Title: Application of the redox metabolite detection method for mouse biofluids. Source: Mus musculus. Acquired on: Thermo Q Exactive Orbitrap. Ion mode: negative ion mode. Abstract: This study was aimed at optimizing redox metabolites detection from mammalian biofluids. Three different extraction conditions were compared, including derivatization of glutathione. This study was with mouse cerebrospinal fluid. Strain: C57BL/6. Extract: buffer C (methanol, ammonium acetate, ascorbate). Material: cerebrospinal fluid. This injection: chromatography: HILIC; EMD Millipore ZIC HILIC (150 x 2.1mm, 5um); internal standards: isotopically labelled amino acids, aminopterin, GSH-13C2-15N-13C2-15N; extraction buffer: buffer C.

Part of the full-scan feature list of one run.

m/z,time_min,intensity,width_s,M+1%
236.096,1.97,4.2e4,10,-
94.978,1.97,2.6e4,11,-
236.105,1.97,2.1e4,15,-
224.028,1.97,2.0e4,8,-
241.057,1.97,1.9e4,11,-
134.047,1.99,4.2e4,27,-
269.139,1.99,4.1e4,6,-
240.059,1.99,3.0e4,9,-
239.129,1.99,1.9e4,12,-
299.202,1.99,1.8e4,11,-
213.150,2.02,2.5e4,24,-
262.153,2.02,2.2e4,9,-
183.139,2.02,1.9e4,9,-
394.965,2.04,7.2e4,3,-
144.976,2.04,2.5e4,60,-
282.208,2.04,1.9e4,9,-
253.145,2.06,2.0e4,11,-
94.984,2.07,2.0e4,8,-
209.095,2.09,2.7e4,8,-
126.020,2.09,2.7e4,23,-
153.092,2.09,2.4e4,24,-
96.009,2.09,2.1e4,62,-
339.327,2.09,2.0e4,5,-
163.077,2.09,2.0e4,56,-
394.966,2.12,1.5e5,3,-
199.134,2.12,3.1e4,38,-
180.990,2.12,2.2e4,48,-
149.010,2.14,7.7e4,14,-
166.041,2.14,6.5e4,12,-
169.087,2.14,4.7e4,84,-
298.047,2.14,3.0e4,20,-
292.192,2.14,1.8e4,17,-
125.900,2.14,1.8e4,6,-
170.082,2.17,2.0e4,18,-
169.124,2.19,4.8e4,23,-
93.019,2.19,3.2e4,8,-
173.118,2.19,2.8e4,17,-
201.113,2.19,2.6e4,136,-
166.958,2.19,2.1e4,35,-
107.934,2.19,1.9e4,9,-
236.979,2.19,1.8e4,3,-
212.166,2.22,3.1e4,26,-
183.139,2.22,1.8e4,21,-
283.192,2.22,1.8e4,6,-
135.945,2.24,8.8e4,184,-
149.061,2.24,2.0e4,20,-
240.161,2.24,1.8e4,12,-
226.181,2.27,1.1e5,21,-
234.158,2.27,2.4e4,18,-
280.207,2.27,2.4e4,5,-
170.119,2.27,2.3e4,24,-
227.129,2.27,2.2e4,20,-
112.999,2.27,2.0e4,26,-
89.043,2.27,1.9e4,12,-
225.008,2.27,1.9e4,16,-
134.047,2.29,4.1e4,57,-
207.058,2.29,3.7e4,9,-
394.966,2.32,7.9e4,4,-
127.077,2.32,4.8e4,42,-
123.009,2.32,2.2e4,26,-
431.229,2.34,2.1e4,6,-
96.977,2.34,9.9e4,15,-
215.111,2.34,4.3e4,8,-
145.087,2.34,2.2e4,51,-
249.071,2.36,3.0e4,9,-
207.012,2.37,1.1e5,9,16
228.161,2.37,8.4e4,7,-
145.077,2.37,1.9e4,6,-
295.264,2.37,1.8e4,21,-
297.280,2.37,1.8e4,9,-
185.028,2.39,2.6e4,9,-
123.056,2.39,2.6e4,44,-
125.061,2.39,2.2e4,65,-
163.077,2.42,4.7e4,11,-
167.038,2.42,2.7e4,9,-
315.182,2.42,2.6e4,5,-
198.150,2.42,2.2e4,8,-
212.075,2.42,1.8e4,6,-
166.044,2.42,1.8e4,15,-
123.045,2.42,1.8e4,15,-
214.145,2.44,1.6e5,6,-
213.964,2.44,3.6e4,6,-
309.102,2.44,3.3e4,6,-
159.103,2.44,3.3e4,29,-
283.256,2.44,2.8e4,28,-
151.077,2.44,2.2e4,84,-
166.015,2.44,2.2e4,24,-
187.134,2.44,1.8e4,14,-
394.966,2.47,1.3e5,3,-
122.968,2.47,1.2e5,303,-
298.943,2.47,7.8e4,5,-
199.007,2.47,3.6e4,9,-
395.390,2.47,2.4e4,3,-
141.056,2.47,2.2e4,36,-
138.056,2.47,2.1e4,18,-
166.958,2.47,2.0e4,26,-
143.035,2.47,1.9e4,20,-
149.061,2.47,1.9e4,45,-
146.966,2.49,6.8e4,107,-
294.904,2.49,4.8e4,110,-
